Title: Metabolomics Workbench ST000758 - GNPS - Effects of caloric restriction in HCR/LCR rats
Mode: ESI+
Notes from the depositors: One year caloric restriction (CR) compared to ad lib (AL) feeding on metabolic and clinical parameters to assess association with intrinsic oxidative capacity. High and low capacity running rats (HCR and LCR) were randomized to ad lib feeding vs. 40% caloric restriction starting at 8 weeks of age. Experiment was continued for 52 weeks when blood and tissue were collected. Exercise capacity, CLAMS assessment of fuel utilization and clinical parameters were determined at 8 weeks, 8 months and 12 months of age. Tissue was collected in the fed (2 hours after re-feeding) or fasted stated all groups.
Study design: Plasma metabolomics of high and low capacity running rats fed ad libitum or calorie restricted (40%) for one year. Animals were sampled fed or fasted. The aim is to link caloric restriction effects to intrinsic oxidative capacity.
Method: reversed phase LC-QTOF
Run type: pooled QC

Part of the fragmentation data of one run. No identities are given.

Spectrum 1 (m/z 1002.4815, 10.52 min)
strong (>30%): 102.1287
medium (5-30%): 103.1319 369.3550 619.5256 967.8662 985.8298
weak (<5%): 616.5014 653.5413 655.5523 690.6494 703.5731 999.2006 999.2448

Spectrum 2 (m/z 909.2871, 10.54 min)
strong (>30%): 102.1283 909.2916
medium (5-30%): 604.8370 605.8427 606.8449 607.8518 608.8600 609.8645 611.8810 905.7548
weak (<5%): 88.1137 315.2729 355.0633 369.3507 429.0806 430.0714 540.4083 577.5107 579.5382 580.5456 587.5446 609.8911 610.8680 610.8928 612.8821 613.8860 621.5363 625.5239 627.5198 627.5347 649.5016 652.6311 653.5460 654.5994 891.7772 905.8022

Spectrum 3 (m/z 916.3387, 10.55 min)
strong (>30%): 611.8770 612.8832 916.3360
medium (5-30%): 613.8870
weak (<5%): 602.5212 610.8694 614.8920 616.5355 617.5456 618.5483

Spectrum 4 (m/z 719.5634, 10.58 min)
strong (>30%): 719.5654
medium (5-30%): 369.3583
weak (<5%): 133.1027 161.1367 162.1371 175.1499 184.0708 237.2374 351.2321 369.3354 399.3962 400.4081

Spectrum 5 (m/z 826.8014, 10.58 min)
strong (>30%): 552.5045 553.5075
medium (5-30%): 551.5001
weak (<5%): 524.4672 525.4752 580.5370 581.5370

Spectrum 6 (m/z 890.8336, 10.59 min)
strong (>30%): 589.5163 590.5200 591.5251 592.5364 593.5388 602.5208 603.5250 617.5401 873.7751
medium (5-30%): 263.2356 522.3804 575.4990 576.5053 577.5052 578.5385 579.5262 587.5045 588.5004 601.5199 604.5356 605.5419 607.5430 615.5347 616.5359 619.5587 631.5496 855.7638 872.8754 873.8151 887.9214
weak (<5%): 265.2545 630.5416

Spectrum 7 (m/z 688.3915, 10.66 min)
strong (>30%): 369.3513
medium (5-30%): 370.3525 670.5497
weak (<5%): 161.1320 189.1675 229.1980 313.3015 319.2391 355.0714 357.0698 368.1656 415.2269 653.3181 653.4578 670.5756 671.4277 671.4571

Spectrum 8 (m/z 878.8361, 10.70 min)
strong (>30%): 576.5036 577.5112 578.5198 579.5236 580.5346 581.5381 604.5351 605.5396
medium (5-30%): 575.5011 603.5315 861.7783
weak (<5%): 606.5500 607.5554 875.9724

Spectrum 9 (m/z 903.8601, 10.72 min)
strong (>30%): 601.5156 602.5198 603.5319 604.5352 605.5471 606.5500
medium (5-30%): 576.5036 578.5200 629.5481 630.5505 886.7881
weak (<5%): 575.4990 577.5147 580.5342 868.7761 900.9061

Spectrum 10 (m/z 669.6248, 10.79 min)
strong (>30%): 370.3547 371.3585 372.3622 669.6263
medium (5-30%): 369.3517
weak (<5%): 135.1177 147.1172 161.1315

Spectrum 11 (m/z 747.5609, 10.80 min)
strong (>30%): 747.5594
medium (5-30%): 319.1940 369.3485 379.2159
weak (<5%): 102.1306 135.1162 147.1197 149.1339 161.1290 175.1496 189.1647 201.1679 233.2264 243.2091 247.2480 259.2444 261.2570 273.2568 287.2720 337.2051 351.2180 370.3530 729.5857 730.7568

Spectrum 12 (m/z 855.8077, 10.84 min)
strong (>30%): 855.8030
medium (5-30%): 552.5031 553.5076 554.5103 580.5352 581.5392 582.5411
weak (<5%): 397.3809 551.5022 579.5384 853.0457
